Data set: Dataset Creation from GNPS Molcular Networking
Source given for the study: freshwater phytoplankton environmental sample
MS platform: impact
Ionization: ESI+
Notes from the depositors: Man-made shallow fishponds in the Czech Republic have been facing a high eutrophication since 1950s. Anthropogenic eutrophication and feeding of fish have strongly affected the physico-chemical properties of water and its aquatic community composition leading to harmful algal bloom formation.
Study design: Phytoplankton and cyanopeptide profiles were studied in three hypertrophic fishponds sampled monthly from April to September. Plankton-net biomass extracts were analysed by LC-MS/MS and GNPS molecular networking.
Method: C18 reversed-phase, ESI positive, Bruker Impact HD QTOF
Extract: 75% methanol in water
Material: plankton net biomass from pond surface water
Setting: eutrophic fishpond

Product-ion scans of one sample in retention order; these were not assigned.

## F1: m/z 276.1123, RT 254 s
mass = 138.0549 144.0656 126.0547 168.0657 139.0582 96.0438 98.0595 109.0284 186.0761 145.0692
rel. int. = 100 31 24 9 9 8 6 5 4 4

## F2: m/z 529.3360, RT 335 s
mass = 497.3074 140.1068 479.2969 529.3340 498.3101 437.2762 495.2917 480.2999 339.1905 496.2968 138.0913 266.1855 527.3192 438.2764
rel. int. = 100 44 31 31 26 18 14 8 8 8 6 6 6 5

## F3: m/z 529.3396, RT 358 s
mass = 497.3084 140.1070 479.2968 529.3339 498.3105 437.2759 495.2920 480.2995 138.0912 496.2957 339.1917 266.1870 477.2829 527.3190
rel. int. = 100 39 32 28 25 17 13 9 7 7 6 6 5 5

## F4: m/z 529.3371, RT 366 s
mass = 497.3081 140.1068 479.2978 529.3338 498.3109 437.2760 495.2925 480.3003 339.1925 496.2942 266.1859 138.0917 438.2786 291.1825
rel. int. = 100 39 30 30 23 16 9 8 6 5 5 5 4 4

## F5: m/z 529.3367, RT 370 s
mass = 497.3080 140.1067 529.3337 479.2967 498.3109 437.2757 495.2922 480.3004 339.1904 527.3168 266.1856 496.2950 138.0912 291.1816
rel. int. = 100 37 31 28 25 15 8 7 6 5 5 5 4 4

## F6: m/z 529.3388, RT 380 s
mass = 497.3081 529.3345 140.1069 479.2977 498.3110 437.2770 495.2932 339.1910 480.3011 527.3209 496.2944 138.0911 266.1863 291.1809
rel. int. = 100 37 33 26 23 12 11 6 6 6 5 5 4 4

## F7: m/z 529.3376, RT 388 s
mass = 497.3075 529.3343 140.1071 479.2973 498.3109 437.2755 495.2917 480.3031 339.1916 527.3195 496.2942 138.0918 309.1913 266.1856
rel. int. = 100 46 37 26 24 13 9 7 7 6 5 4 4 4

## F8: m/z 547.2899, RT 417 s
mass = 529.2778 487.2544 547.2876 530.2795 140.1068 266.1864 488.2582 128.0820 531.2787 291.1823
rel. int. = 100 67 61 29 25 21 18 8 5 4

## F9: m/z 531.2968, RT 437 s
mass = 531.2928 112.0868 185.1288 140.1065 113.0898 186.1327 420.2112
rel. int. = 100 59 25 5 3 3 2

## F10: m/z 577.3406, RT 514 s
mass = 545.3074 527.2958 266.1858 546.3119 577.3380 485.2769 528.3034 140.1069 291.1813 486.2744 575.3550 547.3110 309.1933
rel. int. = 100 49 27 23 21 20 17 16 8 6 6 5 5

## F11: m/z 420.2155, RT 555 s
mass = 185.1286 140.1069 208.0968 186.1315
rel. int. = 100 28 12 10

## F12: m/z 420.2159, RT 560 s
mass = 185.1287 140.1069 208.0969 186.1319
rel. int. = 100 29 11 9

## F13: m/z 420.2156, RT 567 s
mass = 185.1285 140.1069 208.0969 186.1316 112.0866
rel. int. = 100 30 11 9 8

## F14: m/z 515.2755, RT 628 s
mass = 309.1302 185.1283 310.1329 140.1069 368.2025
rel. int. = 100 26 12 5 5

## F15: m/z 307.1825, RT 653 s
mass = 307.1802 105.0693 185.1075
rel. int. = 100 30 9

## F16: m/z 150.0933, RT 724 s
mass = 105.0694 103.0536 106.0726
rel. int. = 100 15 12

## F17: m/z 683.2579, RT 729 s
mass = 263.1174 396.1548 307.1070 222.0913 453.1649 495.2233 419.2078 302.1129 586.2020 320.1384 264.1203 279.0964 303.1129 584.1865
rel. int. = 100 55 42 25 17 16 14 13 12 10 9 8 8 7

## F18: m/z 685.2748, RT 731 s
mass = 263.1176 396.1549 307.1072 222.0914 264.1209 453.1659 302.1131 495.2237 419.2073 397.1577 279.0967 586.2028 320.1390 303.1136
rel. int. = 100 47 38 25 16 14 12 12 12 10 9 9 9 8

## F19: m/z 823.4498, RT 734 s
mass = 201.0976 175.1190 823.4470 202.1003 623.3548
rel. int. = 100 20 17 8 3

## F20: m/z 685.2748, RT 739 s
mass = 263.1175 396.1545 307.1071 222.0911 264.1206 453.1654 495.2232 302.1131 419.2072 397.1577 320.1385 279.0966 586.2023 303.1129
rel. int. = 100 48 40 26 17 15 12 12 12 10 10 9 9 8

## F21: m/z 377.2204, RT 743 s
mass = 377.2212 105.0700 318.2220
rel. int. = 100 12 3

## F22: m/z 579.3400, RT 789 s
mass = 142.1592 279.1332 579.3419 280.1366 143.1616 420.1750 239.1017 184.0759
rel. int. = 100 62 13 8 7 5 5 4

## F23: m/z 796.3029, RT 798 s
mass = 256.1037 204.0863 138.0549 186.0757 168.0656 126.0546 403.1724 394.1335 257.1069 242.1245 205.0912 144.0648 404.1753 459.1813
rel. int. = 100 53 26 25 18 15 14 12 10 9 4 4 3 3

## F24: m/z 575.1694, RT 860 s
mass = 575.1689 557.1564
rel. int. = 100 4

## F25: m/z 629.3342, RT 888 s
mass = 100.1117 202.0991 404.2304 309.1807 146.1174 162.1042 430.2456 269.1496 203.1393 285.1360 406.2276 204.0963 405.2339 241.1541
rel. int. = 100 36 35 33 30 29 21 19 13 10 9 8 7 6

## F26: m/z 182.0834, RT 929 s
mass = 105.0695 106.0729 103.0539
rel. int. = 100 23 12

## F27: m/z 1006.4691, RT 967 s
mass = 337.1504 184.0524 143.0815 197.0921 126.0550 319.1396 320.1248 98.0596 179.0817 169.0971 254.1133 338.1530 422.2397 226.1187
rel. int. = 100 52 48 38 30 26 25 24 23 23 22 15 13 13

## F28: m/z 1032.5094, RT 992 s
mass = 164.1070 337.1502 143.0815 197.0921 126.0548 169.0971 179.0815 98.0595 254.1131 319.1398 320.1249 226.1187 338.1530 292.1288
rel. int. = 100 61 40 29 25 23 23 22 21 19 17 11 10 9

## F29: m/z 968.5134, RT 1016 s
mass = 164.1070 337.1501 143.0813 197.0921 126.0548 179.0815 169.0971 254.1134 319.1398 320.1244 98.0596 422.2394 338.1537 388.1858
rel. int. = 100 91 35 31 22 21 21 21 20 19 17 17 14 12

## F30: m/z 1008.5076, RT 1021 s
mass = 1008.5029 704.3233 964.4745 965.4799 833.3829 658.3178 660.2932 444.2200 705.3237 877.4086 557.2680 642.2905 895.4171 686.3120
rel. int. = 100 28 20 11 10 10 9 8 8 8 7 6 6 5

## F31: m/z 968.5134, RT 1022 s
mass = 164.1070 337.1501 143.0811 197.0916 254.1135 179.0816 169.0972 319.1393 126.0543 320.1239 98.0592 422.2391 338.1530 226.1186
rel. int. = 100 91 39 28 26 23 22 20 20 19 16 15 13 11

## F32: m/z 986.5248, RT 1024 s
mass = 164.1069 337.1499 143.0814 197.0924 126.0548 179.0815 254.1132 169.0969 319.1393 320.1244 422.2390 98.0594 338.1521 388.1859
rel. int. = 100 85 34 30 20 19 19 19 18 16 15 15 12 11

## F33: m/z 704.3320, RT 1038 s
mass = 150.0913 248.1278 297.1590 120.0805 107.0487 280.1289 325.1538 425.2057 151.0947 220.1329 205.0972 133.0636 298.1625 249.1310
rel. int. = 100 30 24 20 18 13 12 12 9 7 6 5 4 4

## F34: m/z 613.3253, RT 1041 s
mass = 150.0913 248.1274 107.0486 263.1747 151.0946 220.1326 291.1694 189.1232 425.2064 133.0645 249.1314
rel. int. = 100 27 22 18 9 9 8 7 6 5 4

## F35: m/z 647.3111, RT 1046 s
mass = 150.0914 248.1280 107.0489 297.1594 120.0806 223.1077 220.1332 151.0947 325.1541 133.0646 298.1625 425.2062 249.1311 400.1860
rel. int. = 100 28 27 26 21 19 11 9 9 7 4 4 4 4

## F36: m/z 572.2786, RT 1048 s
mass = 150.0914 107.0488 248.1273 120.0802 220.1326 151.0943 230.2476 133.0645 184.0730 249.1306 104.1060
rel. int. = 100 33 31 18 15 11 8 6 6 4 3

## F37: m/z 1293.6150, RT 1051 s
mass = 150.0914 107.0488 120.0806 248.1280 297.1595 223.1076 220.1331 151.0945 133.0647 325.1537 298.1623
rel. int. = 100 31 24 23 23 18 11 8 7 5 4

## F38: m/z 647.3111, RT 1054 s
mass = 150.0915 248.1281 107.0489 297.1595 120.0806 223.1078 220.1333 151.0947 325.1540 133.0647 298.1626 425.2061 249.1310 400.1861
rel. int. = 100 28 27 25 20 19 10 9 9 6 4 4 4 4

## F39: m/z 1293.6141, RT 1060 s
mass = 150.0912 107.0489 120.0804 248.1267 297.1585 223.1073 220.1324 133.0646 151.0945 325.1521
rel. int. = 100 35 24 22 22 20 13 8 7 5

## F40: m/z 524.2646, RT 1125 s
mass = 277.1794 351.2163 383.2427 278.1824 137.0590 249.1853 352.2188 231.1746 236.1484 384.2456 320.2210 508.3281 476.1816
rel. int. = 100 43 20 17 14 12 10 6 5 4 4 3 3

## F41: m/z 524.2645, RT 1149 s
mass = 277.1795 351.2160 278.1826 431.1815 352.2188 249.1842 137.0596 320.2215 492.2346 383.2425 231.1741 474.2237
rel. int. = 100 58 16 15 12 9 9 6 4 4 4 3

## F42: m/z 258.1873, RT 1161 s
mass = 240.2681 258.1859 105.0698 241.2723 225.0436
rel. int. = 100 36 32 28 12

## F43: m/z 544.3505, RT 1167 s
mass = 512.3220 544.3481 236.1489 513.3249 494.3119 526.3365 514.3273 237.1520
rel. int. = 100 71 31 26 7 6 4 3

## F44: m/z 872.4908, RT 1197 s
mass = 299.1345 412.2180 483.2552 384.2237 646.3194 235.1075 455.2604 348.1914 618.3232 497.3078 596.3409 185.0916 759.4031 316.1620
rel. int. = 100 90 82 77 56 38 36 36 35 21 20 19 19 19

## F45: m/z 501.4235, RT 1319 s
mass = 501.4196 105.0690 231.1731 499.4012 131.0854 145.1014 133.1006 157.1010 147.1162 189.1637 213.1642
rel. int. = 100 2 2 1 1 1 1 1 1 1 1

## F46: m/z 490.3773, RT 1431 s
mass = 184.0735 104.1068 490.3735 476.3144 311.2578
rel. int. = 100 60 8 8 4

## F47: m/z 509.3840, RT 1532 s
mass = 104.1065 509.3810 184.0732 105.1099 313.2726 124.9996 239.2379 130.0870
rel. int. = 100 48 29 6 4 4 4 3

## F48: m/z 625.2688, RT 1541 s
mass = 355.0689 223.0636 299.0604 371.1020 133.0863 281.0507 285.0090 359.0280 341.0171 266.9998 595.4539 356.0708 225.0436 429.0869
rel. int. = 100 36 19 15 13 13 13 12 11 11 10 8 8 8

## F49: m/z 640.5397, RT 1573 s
mass = 581.2394 554.2517 582.2433 597.2749 537.2466 495.2384 609.2371 355.0695 509.2553 510.2602 555.2543 565.2430 598.2759 505.2252
rel. int. = 100 56 33 30 29 24 22 20 19 17 15 15 14 11

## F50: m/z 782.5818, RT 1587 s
mass = 782.5789 750.5516 751.5524 474.3790 184.0736 475.3802 752.5574 236.1486 335.2569 512.3220 105.0689 544.3442 456.3652 220.0950
rel. int. = 100 58 22 20 18 5 5 4 4 3 3 3 2 2

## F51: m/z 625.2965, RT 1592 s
mass = 623.2868 605.2761 545.2548 606.2794 546.2579 625.2927 573.2497 607.2822 574.2530 547.2614 564.2716 591.2601 592.2638
rel. int. = 100 91 79 72 57 21 21 17 15 12 4 4 3

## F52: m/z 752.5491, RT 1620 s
mass = 752.5471 184.0731 494.3472 750.5219 495.3511 133.0857 236.1492 750.5762 736.6109 476.3370 177.1119 185.0776 87.0924
rel. int. = 100 52 45 15 13 13 8 7 7 7 7 4 3

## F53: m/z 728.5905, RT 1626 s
mass = 184.0733 133.0857 177.1123 185.0775 89.0591 117.0913 496.3662 466.3164 498.3782
rel. int. = 100 38 14 9 8 4 4 4 3

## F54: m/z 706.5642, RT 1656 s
mass = 184.0733 706.5616 474.3787 185.0767 468.3314
rel. int. = 100 55 12 10 6

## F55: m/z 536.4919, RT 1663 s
mass = 299.0615 281.0510 149.0449 415.0361 147.0657 300.0621 167.0555 282.0515 416.0368 223.0638 326.9652 221.0845 341.0174 359.0280
rel. int. = 100 99 47 42 39 23 23 23 15 14 13 12 12 11

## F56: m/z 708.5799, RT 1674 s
mass = 184.0732 708.5777 474.3774 185.0764 470.3490 475.3808 591.2632 472.3592 236.1520 186.0791
rel. int. = 100 93 23 12 10 6 5 5 5 4

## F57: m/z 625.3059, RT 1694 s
mass = 625.3022 551.2653 578.2519 593.2756 552.2682 579.2557 491.2075 594.2788 492.2093 580.2582 522.2627 553.2733 550.2555
rel. int. = 100 24 21 10 7 6 4 4 1 1 1 1 1

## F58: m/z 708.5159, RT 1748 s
mass = 607.3916 551.3286 663.4550 608.3950 495.2655 552.3320 664.4581 496.2694 609.3986 665.4604 553.3342
rel. int. = 100 81 47 35 31 24 20 8 6 4 3

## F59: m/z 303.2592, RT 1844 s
mass = 212.2375 91.0538 213.2424
rel. int. = 100 67 13

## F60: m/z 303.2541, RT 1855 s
mass = 212.2367 91.0534 213.2400
rel. int. = 100 63 13

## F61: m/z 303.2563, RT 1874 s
mass = 212.2369 91.0538 213.2417
rel. int. = 100 72 13

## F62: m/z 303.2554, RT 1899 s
mass = 212.2379 91.0537 213.2423
rel. int. = 100 62 12

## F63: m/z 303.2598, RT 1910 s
mass = 212.2368 91.0537 213.2472
rel. int. = 100 77 15
